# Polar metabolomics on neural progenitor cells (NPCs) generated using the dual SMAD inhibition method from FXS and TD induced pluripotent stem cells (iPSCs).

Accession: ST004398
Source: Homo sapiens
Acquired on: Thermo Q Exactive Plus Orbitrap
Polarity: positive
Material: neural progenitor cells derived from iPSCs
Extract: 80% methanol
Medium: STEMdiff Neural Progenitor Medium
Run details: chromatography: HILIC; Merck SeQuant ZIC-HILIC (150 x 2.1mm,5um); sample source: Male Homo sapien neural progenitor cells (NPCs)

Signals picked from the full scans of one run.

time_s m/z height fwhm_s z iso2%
478 362.083 1.4e6 13 1 -
478 284.106 1.3e6 11 - -
478 132.088 1.0e6 11 - -
479 130.050 5.0e6 4 - -
479 104.107 2.6e6 14 1 -
479 132.067 2.2e6 8 - -
479 130.063 1.1e6 7 - -
479 132.102 7.7e5 13 - -
481 129.066 1.3e8 11 1 1
481 83.061 1.1e7 10 1 -
481 84.045 3.0e6 4 - -
481 405.209 1.9e6 11 1 -
481 96.045 9.3e5 10 - -
482 90.055 4.9e7 7 1 -
482 178.071 3.6e7 10 1 1
482 156.077 2.0e7 49 1 -
482 309.129 1.8e7 10 1 -
482 331.111 4.7e6 10 1 -
482 110.071 4.1e6 18 - -
482 114.055 1.3e6 7 - -
482 160.060 1.3e6 8 - -
483 348.070 5.1e6 11 1 -
483 347.084 8.2e5 8 - -
485 130.069 4.7e6 6 1 -
485 130.063 9.1e5 7 - -
486 170.057 1.9e6 13 - -
488 147.071 3.8e6 4 - -
489 84.045 8.6e7 6 1 -
489 110.027 1.3e7 7 1 -
489 229.118 2.4e6 14 1 -
489 147.086 1.2e6 13 - -
489 130.058 1.1e6 11 - -
489 147.059 9.8e5 11 - -
489 130.036 9.1e5 11 - -
490 664.115 1.3e7 13 1 7
490 101.071 1.1e7 7 1 -
490 146.092 2.8e6 11 - -
490 686.097 1.4e6 14 - -
490 130.044 1.3e6 14 - -
490 272.079 1.2e6 10 - -
490 130.030 9.5e5 6 - -
490 92.017 8.6e5 13 - -
492 147.076 7.4e8 14 1 1
492 131.053 3.2e7 14 1 -
492 332.561 6.1e6 11 2 -
492 148.073 5.4e6 14 - -
492 102.055 2.9e6 14 - -
492 85.029 7.9e5 14 - -
492 147.947 7.6e5 11 - -
493 130.050 5.7e8 14 1 1
493 84.045 1.1e8 13 1 -
493 171.076 1.9e7 14 1 -
493 173.092 9.8e5 13 - -
495 147.071 5.9e6 13 - -
495 123.055 4.9e6 38 - -
495 131.047 2.5e6 14 - -
495 147.056 8.1e5 8 - -
495 147.019 7.4e5 14 - -
496 74.097 3.7e6 17 - -
496 147.084 1.9e6 13 - -
496 130.056 1.7e6 14 - -
496 130.040 7.5e5 11 - -
497 169.058 1.3e7 18 1 -
497 113.108 1.6e6 71 - -
497 152.031 1.0e6 17 - -
497 147.095 7.7e5 7 - -
499 131.118 8.4e6 18 1 -
499 151.048 1.7e6 18 - -
499 185.032 1.2e6 18 - -
499 191.040 8.2e5 8 - -
500 133.061 8.8e6 10 1 -
500 146.165 1.2e6 48 - -
500 365.105 1.1e6 8 - -
500 87.056 8.7e5 10 - -
502 88.076 3.0e6 7 1 -
502 155.042 1.4e6 7 - -
503 87.044 1.9e6 52 - -
503 104.071 1.4e6 7 - -
503 473.119 9.1e5 10 1 -
505 190.071 5.3e6 10 1 -
505 90.055 4.1e6 11 1 -
505 74.097 4.0e6 10 - -
505 172.060 9.4e5 10 - -
506 361.182 2.8e6 11 1 -
507 330.072 1.8e7 16 1 5
507 104.071 3.1e6 10 1 -
507 346.046 2.8e6 16 1 -
509 179.048 2.9e6 11 1 5
509 113.107 1.9e6 32 - -
509 86.060 9.5e5 13 - -
510 308.091 1.8e8 11 1 4
510 74.097 3.9e6 8 - -
510 615.174 3.0e6 11 1 9
510 88.076 2.8e6 32 - -
510 87.045 2.0e6 8 - -
510 233.059 1.1e6 11 - -
510 76.040 1.1e6 6 - -
512 84.045 1.6e7 8 - -
512 101.035 1.2e6 4 - -
512 637.158 9.9e5 14 1 -
512 118.056 7.9e5 15 - -
513 102.055 9.1e6 6 1 -
513 132.077 3.9e6 11 - -
513 152.049 2.7e6 10 - -
514 110.071 3.3e6 14 - -
514 425.144 2.0e6 8 1 -
516 76.040 3.3e6 11 - -
516 329.148 2.3e6 8 1 -
516 245.113 9.3e5 13 - -
516 72.056 7.4e5 11 - -
517 118.061 3.1e8 11 1 1
517 148.060 2.3e8 11 1 1
517 84.045 3.7e7 10 1 -
517 102.055 1.2e7 7 1 -
517 101.035 3.6e6 8 - -
517 119.058 3.5e6 10 - -
517 106.050 1.9e6 15 - -
517 513.139 1.9e6 7 - -
517 100.051 1.5e6 11 - -
517 149.057 1.0e6 8 - -
517 238.045 9.8e5 7 - -
517 491.157 7.7e5 10 - -
519 399.144 1.0e7 13 1 -
519 131.053 3.9e6 7 - -
519 421.111 8.5e5 8 - -
520 301.127 1.7e7 8 1 -
520 216.063 5.8e6 11 1 -
520 184.057 8.9e5 18 - -
521 98.984 1.6e6 14 - -
521 399.129 1.6e6 10 - -
521 104.107 1.4e6 7 - -
521 222.029 1.1e6 21 - -
523 176.055 3.5e6 8 - -
523 86.097 3.4e6 14 1 -
523 134.045 3.0e6 6 - -
523 582.210 1.0e6 13 - -
523 378.123 9.7e5 11 - -
524 184.073 1.2e9 14 1 1
524 367.139 1.3e8 13 1 2
524 125.000 4.4e6 13 - -
524 185.070 4.2e6 14 - -
524 182.865 1.2e6 13 - -
524 158.045 1.1e6 11 - -
526 550.205 3.1e6 11 - -
526 104.107 1.6e6 7 - -
526 185.293 1.2e6 14 - -
526 572.186 7.5e5 10 - -
527 184.048 2.1e6 15 - -
527 184.100 1.9e6 10 - -
527 184.094 9.5e5 11 - -
528 134.045 5.9e6 10 1 -
528 427.105 4.9e6 17 1 -
528 162.076 4.0e6 10 - -
528 389.121 2.7e6 14 1 -
528 144.065 1.2e6 13 - -
530 206.055 6.9e6 20 - -
530 88.040 1.1e6 14 - -
530 184.092 1.1e6 11 - -
530 395.161 8.2e5 21 - -
536 74.097 4.4e6 10 1 -
537 262.050 9.8e6 38 - -
537 84.045 2.0e6 7 - -
538 428.036 3.7e6 13 1 3
538 310.113 1.1e6 11 1 -
540 470.143 1.1e6 11 1 -
541 111.092 1.0e6 52 - -
541 139.123 7.2e5 59 - -
543 395.109 3.1e6 11 1 -
543 113.108 1.9e6 11 - -
543 489.114 1.5e6 10 1 -
543 216.014 8.0e5 16 - -
544 212.043 5.0e7 10 1 1
544 423.078 6.6e6 9 1 2
544 114.066 1.2e6 11 1 -
545 608.088 4.8e6 11 1 6
545 132.077 3.3e6 9 - -
545 245.113 1.8e6 11 1 -
545 290.020 9.5e5 13 - -
545 819.124 7.7e5 9 1 -
545 422.036 7.5e5 11 - -
547 204.087 5.7e6 11 1 -
547 192.032 5.0e6 14 1 5
547 138.055 2.4e6 11 1 -
547 146.027 1.6e6 17 - -
547 405.009 9.5e5 13 1 -
547 115.123 9.1e5 68 - -
548 114.066 1.2e6 13 - -
548 144.066 8.8e5 13 - -
550 74.097 4.5e6 38 - -
550 88.076 3.0e6 18 - -
550 630.071 8.1e5 11 1 -
550 282.118 7.9e5 10 1 -
551 123.040 1.1e6 35 - -
555 330.073 7.5e5 9 1 -
557 231.097 1.7e6 13 1 -
558 156.077 9.6e6 16 1 -
558 88.076 3.0e6 13 - -
558 110.072 2.1e6 16 1 -
558 399.144 9.2e5 13 1 -
558 277.139 8.3e5 10 1 -
561 164.008 1.8e6 14 - -
561 424.064 1.3e6 7 1 -
561 305.027 1.2e6 10 - -
563 142.026 1.8e7 14 1 1
563 283.045 6.2e6 10 1 2
567 502.945 9.7e5 7 - -
568 459.902 1.8e6 10 1 -
568 204.087 1.1e6 11 1 -
568 111.092 8.2e5 68 - -
570 88.076 2.7e6 7 - -
571 98.985 8.6e5 10 - -
573 335.073 2.8e6 10 1 -
573 416.860 2.5e6 11 1 2
573 336.894 1.2e6 17 1 -
573 438.842 8.8e5 13 - -
574 248.076 8.9e5 20 1 -
575 268.103 8.2e5 17 1 -
577 113.108 2.1e6 34 - -
580 223.075 1.9e7 13 1 4
580 319.072 7.5e5 11 1 -
581 104.107 9.5e6 7 - -
581 245.057 1.1e6 13 1 -
581 115.123 9.8e5 31 - -
584 447.067 1.2e6 11 1 -
584 324.059 1.1e6 10 1 -
585 310.113 9.3e6 11 1 2
585 292.103 9.2e5 11 1 -
587 104.107 2.0e7 14 1 -
587 131.118 7.1e6 21 1 -
588 114.092 2.7e6 23 1 -
591 220.009 1.2e6 11 - -
594 198.027 2.2e7 10 1 1
594 395.047 1.2e6 9 - -
594 118.061 8.7e5 16 - -
595 136.062 1.3e6 30 1 -
595 570.999 9.5e5 13 1 18
597 508.003 1.1e7 14 1 3
597 405.009 4.2e6 13 1 3
597 529.971 2.3e6 11 1 15
597 422.036 2.0e6 13 1 3
597 584.089 1.3e6 13 1 -
598 337.171 2.0e6 13 1 -
598 144.048 8.9e5 28 1 -
602 265.112 9.4e6 31 1 4
602 291.130 5.0e6 11 1 1
602 122.072 2.4e6 34 1 -
605 205.155 9.0e5 14 1 -
617 305.098 3.0e7 11 1 2
617 350.155 2.3e7 11 1 2
617 148.060 9.4e6 11 1 1
617 327.080 7.4e6 11 1 2
617 631.170 2.1e6 9 1 7
617 343.054 1.2e6 11 1 7
617 287.087 9.5e5 11 1 -
618 84.045 1.5e6 17 - -
622 74.097 5.4e6 41 - -
627 336.140 8.7e5 10 1 -
628 242.642 1.2e6 16 2 -
634 156.077 2.7e6 71 - -
637 238.038 8.9e5 10 - -
641 203.150 2.2e6 17 1 -
645 156.077 3.0e6 10 - -
645 277.103 1.1e6 10 1 -
645 110.072 8.7e5 153 1 -
647 613.159 2.1e7 11 1 9
647 307.083 3.2e6 9 2 -
647 635.142 2.7e6 11 1 8
650 263.087 1.1e6 13 1 -
652 249.072 2.8e6 11 1 -
654 88.076 3.2e6 150 - -
657 484.976 2.1e6 13 1 4
657 502.002 1.3e6 13 1 -
658 100.112 1.2e6 220 - -
660 74.097 5.5e6 9 - -
664 215.016 1.4e6 10 1 -
668 322.993 2.6e6 16 1 3
668 341.003 8.7e5 16 1 -
670 362.985 1.0e6 19 1 -
677 74.097 5.4e6 19 - -
683 306.093 9.2e5 10 1 -
684 189.160 4.4e6 17 1 -
693 74.061 7.4e5 126 - -
694 424.102 9.3e5 12 1 -
696 133.097 1.7e6 20 1 -
726 74.097 6.1e6 7 - -
726 88.076 3.2e6 9 - -
726 156.077 1.5e6 33 - -
726 115.123 1.1e6 152 - -
726 139.123 9.4e5 230 - -
734 88.076 3.1e6 6 - -
742 325.160 1.4e6 26 1 -
743 137.071 4.5e7 23 1 -
743 251.160 5.7e6 23 1 -
744 74.097 6.4e6 36 - -
746 138.074 3.6e6 23 1 -
746 88.076 3.3e6 11 - -
747 72.081 1.7e6 308 - -
747 123.041 1.5e6 139 - -
749 115.123 1.1e6 11 - -
753 114.092 9.3e5 191 - -
754 123.041 1.3e6 6 - -
756 322.077 3.1e7 11 1 3
756 367.134 1.9e7 9 1 3
756 344.058 1.4e7 11 1 3
756 246.181 3.8e6 20 1 -
756 665.128 3.6e6 9 1 5
756 304.066 3.1e6 11 1 2
756 360.032 2.0e6 11 1 6
756 276.071 8.2e5 11 1 -
757 468.182 1.0e6 10 1 -
759 100.112 9.3e5 40 - -
760 147.113 1.4e7 20 1 -
760 130.086 7.7e6 20 1 -
760 84.081 2.7e6 20 1 -
763 74.097 6.2e6 17 - -
763 115.123 1.1e6 29 - -
779 88.076 3.3e6 22 - -
779 123.041 1.6e6 31 - -
780 74.097 6.8e6 10 - -
784 100.112 9.0e5 7 - -
787 115.123 9.8e5 6 - -
787 158.092 7.1e5 27 - -
789 175.119 8.8e7 29 1 -
789 219.109 9.4e5 21 1 -
790 74.097 6.4e6 6 - -
790 197.101 1.5e6 24 1 -
793 176.116 1.3e6 30 1 -
802 115.123 1.1e6 17 - -
823 74.097 6.3e6 10 - -
823 88.076 3.1e6 7 - -
842 88.076 3.2e6 29 - -
858 88.076 3.2e6 9 - -
869 88.076 3.5e6 35 - -
871 74.097 6.9e6 6 - -
873 74.097 6.1e6 14 - -
899 74.097 6.1e6 9 - -
904 88.076 3.5e6 10 - -
914 88.076 3.4e6 13 - -
925 74.097 7.4e6 6 - -
928 88.076 3.5e6 25 - -
930 171.149 5.9e6 129 - -
930 123.055 5.0e6 452 - -
943 74.097 7.6e6 39 - -
943 113.108 2.8e6 389 - -
949 88.076 3.4e6 6 - -
966 74.097 7.2e6 10 - -
975 88.076 3.4e6 32 - -
980 72.081 2.6e6 129 - -
